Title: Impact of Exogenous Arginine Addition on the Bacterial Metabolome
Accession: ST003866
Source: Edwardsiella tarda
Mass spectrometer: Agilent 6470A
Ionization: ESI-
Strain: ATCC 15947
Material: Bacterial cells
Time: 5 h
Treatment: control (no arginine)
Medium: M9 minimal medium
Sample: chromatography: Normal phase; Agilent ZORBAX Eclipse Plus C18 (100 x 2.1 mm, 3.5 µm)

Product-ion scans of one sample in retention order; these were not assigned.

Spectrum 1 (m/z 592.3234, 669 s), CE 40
53.962 58, 78.958 662, 96.968 88, 152.995 883, 167.011 88, 195.237 69, 217.788 244, 217.830 221, 224.853 85, 224.877 91, 267.233 1000, 279.233 523, 292.059 101, 295.265 233, 296.267 352, 524.310 348, 584.178 71, 584.737 66, 592.326 335

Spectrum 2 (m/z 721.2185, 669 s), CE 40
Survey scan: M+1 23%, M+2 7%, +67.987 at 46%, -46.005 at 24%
78.958 134, 110.984 92, 112.984 401, 115.919 45, 152.994 52, 167.010 166, 174.957 58, 180.973 55, 219.743 192, 281.248 1000, 449.266 342, 517.254 432

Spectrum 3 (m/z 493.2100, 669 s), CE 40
78.958 253, 112.984 69, 152.995 263, 174.955 74, 227.201 302, 228.206 167, 231.961 49, 267.233 1000, 268.236 364, 288.935 70, 295.266 60, 296.268 175, 425.253 71, 435.251 310, 493.210 205

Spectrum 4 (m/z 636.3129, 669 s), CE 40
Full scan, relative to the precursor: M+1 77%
62.035 67, 78.958 712, 92.089 57, 112.984 118, 152.995 1000, 267.233 391, 268.236 61, 273.939 67, 337.248 55, 421.237 120, 484.089 63, 560.302 252

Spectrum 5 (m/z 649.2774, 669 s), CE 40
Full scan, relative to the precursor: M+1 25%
78.958 1000, 104.953 275, 112.985 141, 115.919 95, 125.047 73, 152.995 836, 171.006 260, 212.890 82, 240.928 106, 267.235 127, 308.913 115, 339.023 95, 345.956 83, 353.014 83, 570.328 81, 645.489 78, 649.279 285

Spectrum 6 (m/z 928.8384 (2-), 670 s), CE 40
130.943 83, 145.954 55, 152.995 192, 180.972 456, 224.870 83, 248.960 1000, 248.986 103, 267.233 168, 312.510 62, 316.946 481, 384.935 785, 452.921 791, 520.909 690, 588.898 354, 650.300 75, 656.884 123, 724.877 68, 1323.827 77

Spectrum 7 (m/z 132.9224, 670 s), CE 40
100.932 52, 115.920 1000, 116.919 74, 117.917 51, 132.922 102

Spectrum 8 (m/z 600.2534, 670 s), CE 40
78.958 260, 112.984 80, 152.995 255, 160.050 59, 256.037 61, 267.233 1000, 279.233 111, 464.278 503, 532.267 154, 556.053 70

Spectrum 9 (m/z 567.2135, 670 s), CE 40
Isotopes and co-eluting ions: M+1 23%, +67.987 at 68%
72.977 62, 78.958 80, 103.965 56, 112.984 1000, 114.988 73, 130.983 157, 152.995 87, 158.977 430, 180.972 128, 220.966 293, 226.965 242, 248.959 96, 294.955 140, 295.264 528, 363.251 682, 431.243 69

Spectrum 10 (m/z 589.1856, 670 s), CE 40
112.984 1000, 115.919 55, 116.927 54, 130.943 42, 180.972 172, 248.960 501, 316.947 247

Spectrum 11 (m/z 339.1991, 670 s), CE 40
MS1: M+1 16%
57.086 71, 96.959 57, 183.011 424, 219.752 118, 224.863 88, 245.042 60, 339.200 1000

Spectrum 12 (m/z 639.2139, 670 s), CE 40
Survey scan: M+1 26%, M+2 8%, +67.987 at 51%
78.958 139, 110.984 67, 112.984 160, 152.995 100, 167.010 84, 267.233 1000, 267.265 51, 435.251 485, 503.240 263

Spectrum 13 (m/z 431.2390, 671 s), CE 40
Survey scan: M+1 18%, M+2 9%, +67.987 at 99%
98.047 55, 99.944 45, 112.984 465, 114.987 89, 130.982 198, 158.977 356, 221.208 108, 221.234 131, 226.965 205, 240.957 50, 295.263 839, 363.252 1000, 364.256 57

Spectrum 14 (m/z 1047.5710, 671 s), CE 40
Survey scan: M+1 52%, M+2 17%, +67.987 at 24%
78.958 602, 96.968 65, 112.984 74, 152.995 1000, 267.233 842, 560.299 72, 1047.568 517

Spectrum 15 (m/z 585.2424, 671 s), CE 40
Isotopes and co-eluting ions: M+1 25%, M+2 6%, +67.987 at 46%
78.958 152, 110.984 98, 112.984 44, 115.920 43, 130.943 44, 152.995 73, 167.010 106, 217.882 47, 217.909 128, 281.248 1000, 449.267 613, 517.253 265

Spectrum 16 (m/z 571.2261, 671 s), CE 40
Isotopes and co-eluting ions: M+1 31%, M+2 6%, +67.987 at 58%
78.958 76, 110.984 41, 112.985 42, 167.010 61, 219.827 67, 267.233 1000, 268.236 53, 435.251 428, 503.238 195

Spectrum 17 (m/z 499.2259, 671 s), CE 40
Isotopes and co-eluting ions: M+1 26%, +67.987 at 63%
78.957 53, 112.984 844, 130.983 73, 152.994 97, 158.978 326, 180.972 51, 181.181 45, 226.965 178, 227.201 146, 267.233 120, 295.264 771, 302.813 44, 363.251 1000

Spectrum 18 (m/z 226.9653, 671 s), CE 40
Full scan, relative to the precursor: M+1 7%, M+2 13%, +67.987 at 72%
70.998 55, 86.993 98, 102.987 137, 114.988 140, 130.982 879, 142.992 52, 158.977 1000, 159.979 53, 162.998 81, 178.992 42

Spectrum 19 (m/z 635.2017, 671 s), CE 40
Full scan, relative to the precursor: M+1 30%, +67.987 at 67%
78.958 391, 96.969 56, 112.984 1000, 126.159 51, 130.983 83, 152.995 357, 158.978 262, 171.006 68, 180.973 115, 224.856 93, 224.878 71, 226.965 111, 227.201 285, 228.205 125, 248.960 139, 294.954 146, 295.264 433, 363.251 434, 431.238 96, 499.226 92, 544.323 68, 570.528 63

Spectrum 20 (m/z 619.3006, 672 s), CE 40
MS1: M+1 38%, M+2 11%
78.958 581, 96.968 51, 152.995 1000, 217.950 324, 267.234 50, 421.236 467, 619.306 81

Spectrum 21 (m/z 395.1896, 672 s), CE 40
78.958 54, 102.948 54, 110.984 48, 116.927 56, 146.938 47, 167.011 45, 190.928 48, 227.201 1000

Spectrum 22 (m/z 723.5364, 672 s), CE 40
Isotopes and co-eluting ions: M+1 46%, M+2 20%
78.958 123, 100.933 300, 100.939 46, 112.985 124, 115.919 1000, 130.943 499, 139.962 47, 142.873 53, 217.968 641, 267.231 78, 280.024 52, 518.816 65

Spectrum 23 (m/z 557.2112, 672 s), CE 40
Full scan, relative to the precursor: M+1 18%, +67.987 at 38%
59.990 98, 78.958 401, 95.035 106, 102.956 363, 112.984 157, 120.962 98, 148.956 399, 152.995 433, 216.944 194, 253.217 1000, 267.233 294, 268.237 173, 284.930 122, 352.915 122, 353.221 159, 374.910 115, 421.236 626, 489.225 184

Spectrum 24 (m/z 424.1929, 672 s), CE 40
78.958 126, 99.925 141, 115.919 51, 116.927 91, 196.036 47, 227.201 1000, 255.233 118, 256.236 351, 398.212 80

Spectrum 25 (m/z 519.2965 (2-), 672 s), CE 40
78.958 158, 152.995 312, 167.010 41, 217.673 139, 267.233 1000, 268.236 85, 281.248 75, 282.253 57, 283.254 90, 451.272 140, 519.295 205, 617.362 42, 771.361 157

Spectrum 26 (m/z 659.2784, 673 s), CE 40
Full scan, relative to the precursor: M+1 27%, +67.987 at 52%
78.958 123, 80.938 48, 112.985 211, 152.995 304, 248.960 79, 267.233 116, 295.263 1000, 523.305 630, 560.161 51, 597.295 71

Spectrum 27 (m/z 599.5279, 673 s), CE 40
78.958 520, 112.985 281, 152.995 756, 190.928 217, 217.774 835, 217.812 386, 224.853 226, 227.201 771, 267.233 1000, 279.234 406, 395.220 326, 464.276 365

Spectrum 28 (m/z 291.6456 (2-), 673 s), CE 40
59.133 66, 78.958 350, 79.075 71, 86.985 157, 112.984 739, 122.090 73, 125.834 58, 152.995 1000, 154.972 223, 160.392 67, 183.792 65, 186.998 174, 204.989 92, 207.005 75, 217.807 887, 222.961 181, 253.217 412, 267.234 345, 268.239 90

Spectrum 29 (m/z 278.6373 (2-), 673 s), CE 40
54.069 103, 65.129 113, 75.008 184, 78.958 552, 104.740 125, 110.350 92, 115.651 107, 142.996 139, 152.995 1000, 160.989 111, 218.607 139, 218.631 808, 218.653 138, 220.538 132, 226.179 109, 227.201 919, 228.205 182, 238.993 127, 239.677 95, 258.999 193, 455.769 106

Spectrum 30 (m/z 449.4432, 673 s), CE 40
78.958 123, 110.984 80, 152.995 49, 167.011 98, 281.249 1000, 282.252 52

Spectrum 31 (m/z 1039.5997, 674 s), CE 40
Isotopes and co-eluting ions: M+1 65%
78.958 908, 96.969 98, 112.984 52, 152.995 1000, 267.233 804, 268.237 61, 1007.577 590, 1008.586 80

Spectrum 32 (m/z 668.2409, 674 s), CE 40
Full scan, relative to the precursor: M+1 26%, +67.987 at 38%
78.958 337, 112.985 232, 152.995 263, 173.226 102, 218.037 1000, 218.062 224, 234.049 99, 267.233 873, 383.438 109, 464.279 300, 532.270 165

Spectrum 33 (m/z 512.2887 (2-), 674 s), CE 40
78.958 133, 152.995 312, 267.233 1000, 268.236 77, 512.288 255, 603.344 56, 757.347 123

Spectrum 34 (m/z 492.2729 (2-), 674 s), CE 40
78.958 228, 140.012 48, 152.995 260, 196.038 51, 217.973 271, 227.201 544, 256.235 110, 267.233 1000, 295.263 513, 424.248 299, 492.279 488

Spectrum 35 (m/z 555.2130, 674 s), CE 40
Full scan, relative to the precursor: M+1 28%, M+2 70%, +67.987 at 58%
78.958 83, 112.984 1000, 152.995 85, 180.972 110, 248.961 59, 267.234 77, 283.264 448, 351.251 560, 419.242 65

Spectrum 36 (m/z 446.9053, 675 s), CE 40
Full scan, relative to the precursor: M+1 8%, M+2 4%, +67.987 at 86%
146.960 458, 174.955 1000, 221.855 100, 242.943 418, 310.930 50

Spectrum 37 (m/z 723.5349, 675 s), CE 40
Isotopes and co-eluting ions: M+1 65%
78.958 61, 100.932 257, 115.919 1000, 130.943 462, 152.994 51, 175.148 42, 218.051 506, 219.093 50

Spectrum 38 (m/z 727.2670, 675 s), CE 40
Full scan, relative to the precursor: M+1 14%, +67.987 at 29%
78.958 176, 112.984 208, 152.995 275, 167.010 65, 172.980 63, 253.217 92, 295.264 1000, 523.304 637, 532.303 70, 543.092 74, 695.320 97

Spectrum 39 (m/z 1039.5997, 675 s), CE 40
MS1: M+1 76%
78.958 1000, 96.968 94, 112.984 40, 152.995 1000, 267.233 784, 268.235 67, 739.347 44, 1007.574 491, 1008.580 76

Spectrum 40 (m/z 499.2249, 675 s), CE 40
58.959 120, 78.958 151, 112.984 323, 114.987 154, 130.982 541, 152.994 226, 158.978 1000, 218.247 397, 224.868 185, 226.964 657, 227.201 282, 228.916 142, 267.232 255, 294.953 279, 295.264 259, 363.254 297

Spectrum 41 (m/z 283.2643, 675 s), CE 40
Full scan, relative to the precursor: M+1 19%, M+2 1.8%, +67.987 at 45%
219.234 10, 283.264 1000

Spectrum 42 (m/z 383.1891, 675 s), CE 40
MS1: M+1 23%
83.049 54, 99.924 554, 100.933 37, 110.975 213, 115.920 227, 116.927 817, 178.947 63, 178.962 81, 369.250 41, 383.190 1000

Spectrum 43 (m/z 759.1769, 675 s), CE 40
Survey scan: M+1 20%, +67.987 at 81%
112.984 1000, 152.994 41, 180.973 122, 248.960 243, 283.264 322, 316.950 132, 351.250 244, 419.242 112, 487.230 113, 507.826 43

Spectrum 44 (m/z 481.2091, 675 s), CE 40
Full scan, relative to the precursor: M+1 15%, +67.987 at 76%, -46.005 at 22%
62.925 56, 78.958 58, 118.965 143, 128.029 76, 128.900 65, 146.960 272, 152.995 102, 160.976 105, 174.955 292, 191.208 57, 253.217 700, 255.231 113, 274.045 57, 319.988 62, 381.202 70, 383.209 147, 385.228 93, 413.222 1000

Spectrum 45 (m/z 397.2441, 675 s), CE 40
90.932 175, 102.933 43, 109.981 37, 115.919 144, 130.943 46, 146.922 136, 192.928 136, 218.756 191, 218.790 46, 219.094 84, 227.201 166, 228.204 87, 229.207 183, 241.217 45, 248.902 50, 283.263 222, 334.032 44, 339.240 111, 340.279 40, 341.254 359, 369.249 405, 397.243 1000

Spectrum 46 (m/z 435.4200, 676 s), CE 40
78.958 66, 110.984 52, 167.011 56, 267.233 1000, 268.236 53

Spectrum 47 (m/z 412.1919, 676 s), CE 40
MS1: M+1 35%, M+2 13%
73.023 88, 99.925 1000, 115.920 493, 116.927 667, 146.960 104, 198.948 92, 218.910 178, 218.956 188, 224.864 170, 253.756 96, 283.264 301, 383.211 203, 386.213 508, 412.192 272

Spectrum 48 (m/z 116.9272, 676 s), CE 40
99.925 184, 100.925 46, 116.928 1000

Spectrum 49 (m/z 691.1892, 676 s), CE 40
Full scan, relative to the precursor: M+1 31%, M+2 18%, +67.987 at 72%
78.958 55, 112.984 1000, 180.972 165, 218.238 338, 248.959 276, 254.220 42, 255.231 124, 256.235 40, 283.264 297, 351.251 273, 419.239 138, 487.226 165

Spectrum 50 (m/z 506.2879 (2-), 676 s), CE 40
75.294 61, 78.958 356, 107.626 66, 115.919 140, 116.920 112, 130.942 157, 131.943 113, 152.994 464, 178.375 60, 217.746 307, 217.773 487, 253.216 161, 255.232 442, 267.233 1000, 268.237 138, 281.248 104, 295.263 180, 303.459 75, 438.263 78, 479.724 68, 506.289 630, 745.355 78

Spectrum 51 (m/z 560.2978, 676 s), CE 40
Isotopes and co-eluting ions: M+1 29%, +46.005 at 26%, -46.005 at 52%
78.958 421, 84.935 46, 152.995 538, 201.148 43, 201.177 43, 210.211 42, 217.989 337, 218.016 209, 227.201 151, 267.233 1000, 267.264 49, 292.058 193, 295.265 74, 424.248 74, 461.938 45, 492.312 62, 560.301 591

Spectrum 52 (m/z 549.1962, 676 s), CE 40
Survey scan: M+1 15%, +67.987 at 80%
78.958 122, 118.965 123, 130.943 84, 132.913 58, 146.960 450, 152.995 78, 174.955 643, 186.234 66, 253.218 80, 267.232 82, 327.835 62, 383.212 93, 413.222 1000, 481.208 96

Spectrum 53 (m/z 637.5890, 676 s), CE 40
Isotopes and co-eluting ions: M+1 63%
78.958 799, 96.969 78, 136.908 58, 152.995 1000, 267.235 251, 421.238 175, 464.277 99, 561.300 97

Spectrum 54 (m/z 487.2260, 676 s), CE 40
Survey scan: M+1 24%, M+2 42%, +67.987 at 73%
112.984 827, 180.973 64, 283.264 865, 351.251 1000

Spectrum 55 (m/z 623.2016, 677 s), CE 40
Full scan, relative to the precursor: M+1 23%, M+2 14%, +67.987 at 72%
78.958 224, 112.984 1000, 152.995 406, 180.972 96, 248.960 141, 267.234 64, 268.237 70, 283.265 432, 351.251 486, 419.239 107, 487.228 70

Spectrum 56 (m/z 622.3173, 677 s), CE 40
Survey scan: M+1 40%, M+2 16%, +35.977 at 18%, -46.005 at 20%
78.958 417, 112.984 172, 152.995 1000, 219.746 90, 248.960 40, 267.233 245, 283.264 106, 351.252 95, 354.075 75, 449.269 51, 464.280 56, 622.318 294

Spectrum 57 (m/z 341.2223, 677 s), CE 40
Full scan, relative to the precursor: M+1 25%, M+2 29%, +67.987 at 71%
57.919 61, 64.001 59, 75.008 70, 216.988 135, 236.998 66, 283.264 350, 284.267 69, 341.223 1000

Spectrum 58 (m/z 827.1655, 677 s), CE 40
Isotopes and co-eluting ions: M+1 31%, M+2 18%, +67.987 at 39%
76.984 42, 78.958 50, 112.984 1000, 180.973 121, 224.869 69, 248.961 253, 283.265 244, 288.935 52, 316.949 158, 351.251 226, 408.807 47, 419.241 81, 460.311 47, 487.225 212, 555.219 57

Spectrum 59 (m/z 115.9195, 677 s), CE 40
99.925 281, 100.925 17, 115.920 1000

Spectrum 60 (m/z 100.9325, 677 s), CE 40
51.001 6, 83.929 6, 86.000 30, 100.932 1000

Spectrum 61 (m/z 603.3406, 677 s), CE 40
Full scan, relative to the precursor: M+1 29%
58.086 46, 62.910 46, 78.958 350, 100.932 47, 114.140 40, 115.920 157, 130.943 93, 132.980 53, 152.995 1000, 160.975 60, 219.251 246, 219.277 88, 267.232 289, 287.753 50, 295.265 566, 307.070 102, 371.247 60, 399.245 95, 449.483 42, 560.300 64, 603.341 350

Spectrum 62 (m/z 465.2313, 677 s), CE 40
78.958 160, 115.919 45, 130.982 70, 140.011 59, 158.978 100, 196.037 65, 267.233 366, 268.203 49, 268.236 1000, 283.263 50, 341.254 40, 369.250 123, 397.245 253

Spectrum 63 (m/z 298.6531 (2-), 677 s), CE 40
52.129 81, 57.085 81, 62.641 77, 64.095 72, 66.593 93, 74.734 93, 78.958 370, 79.956 871, 94.924 178, 98.954 422, 150.055 80, 152.995 1000, 201.034 89, 217.659 520, 217.686 605, 267.233 827, 268.235 97, 278.986 183, 286.259 91, 303.442 137, 444.620 79
